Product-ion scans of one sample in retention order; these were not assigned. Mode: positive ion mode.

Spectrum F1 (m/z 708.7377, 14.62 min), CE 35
89.060 38
90.939 15
106.932 14
126.047 14
133.086 19
139.955 15
201.134 13
227.201 34
233.190 21
252.738 15
277.217 31
327.078 81
383.141 141
425.416 13
439.204 201
495.266 420
551.328 186
607.391 287
663.453 443
708.737 999

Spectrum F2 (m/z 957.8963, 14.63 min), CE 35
142.858 78
183.206 80
194.828 103
198.173 91
370.233 128
398.378 109
662.527 123
680.875 127
957.893 999

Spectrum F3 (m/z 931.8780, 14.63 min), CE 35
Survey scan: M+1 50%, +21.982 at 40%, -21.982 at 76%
99.102 22
102.038 21
134.821 28
145.855 36
156.149 37
184.184 32
406.452 45
432.386 43
646.216 46
931.879 999

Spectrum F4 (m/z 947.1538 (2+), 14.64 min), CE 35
150.468 40
171.532 52
173.462 999
177.242 47
189.567 45
217.208 60
228.823 51
242.982 62
369.352 87
862.472 71

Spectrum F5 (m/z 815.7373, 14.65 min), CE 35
100.001 14
121.996 14
127.842 11
129.022 13
141.023 13
165.091 19
180.035 15
189.031 16
302.320 20
403.659 18
531.411 30
646.184 18
676.370 20
798.709 365
815.736 999

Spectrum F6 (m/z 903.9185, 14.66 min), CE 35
95.085 424
97.101 300
109.101 608
110.104 388
228.885 490
260.928 512
308.798 532
343.898 479
554.518 515
604.536 553
609.417 514
687.225 525
850.869 940
868.885 999
882.185 621

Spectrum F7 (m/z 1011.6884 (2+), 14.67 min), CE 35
159.023 70
160.989 71
164.032 54
164.649 70
173.458 999
173.469 246
179.553 63
182.101 68
224.233 78
288.021 68
426.341 77
428.571 75
716.940 80
953.861 389
1242.741 90
1700.580 105
1820.254 83

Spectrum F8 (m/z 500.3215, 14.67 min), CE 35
89.059 136
101.083 77
117.090 237
133.086 84
154.081 76
175.132 122
323.276 96
406.721 83
482.311 101
488.754 82
500.322 999

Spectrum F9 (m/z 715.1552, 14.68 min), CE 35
89.060 921
196.978 851
283.264 999
546.043 992
697.589 954

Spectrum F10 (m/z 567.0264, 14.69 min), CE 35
81.008 453
85.980 496
89.060 999
107.966 448
135.857 421
171.199 453
220.247 442
222.008 441
296.691 472
310.311 574
410.065 500
416.388 635
516.412 495

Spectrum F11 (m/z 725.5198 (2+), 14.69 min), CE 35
125.640 46
132.708 41
133.086 634
134.089 117
142.470 42
143.047 42
150.577 46
157.663 47
158.775 51
170.729 53
171.922 46
173.460 999
175.096 56
177.112 290
181.401 50
221.138 121
230.152 57
265.164 80
296.397 64
303.395 51
341.341 59
591.370 84
625.177 63
643.213 67
717.507 69
833.231 68
856.526 65
887.241 63
1169.849 108
1434.030 64

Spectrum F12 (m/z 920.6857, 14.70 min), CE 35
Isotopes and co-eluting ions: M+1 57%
125.125 373
132.873 369
133.086 999
185.070 390
198.168 613
215.104 480
298.331 546
353.310 470
406.851 451
461.029 482
529.344 501
716.169 607
851.674 539

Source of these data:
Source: Homo sapiens
MS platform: Obitrap ID-X Tribrid
Decomposition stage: Skeletonised
Clinical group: deceased body donor
Time: 219 days post-mortem
Method: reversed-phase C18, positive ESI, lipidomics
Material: tibial bone
Project: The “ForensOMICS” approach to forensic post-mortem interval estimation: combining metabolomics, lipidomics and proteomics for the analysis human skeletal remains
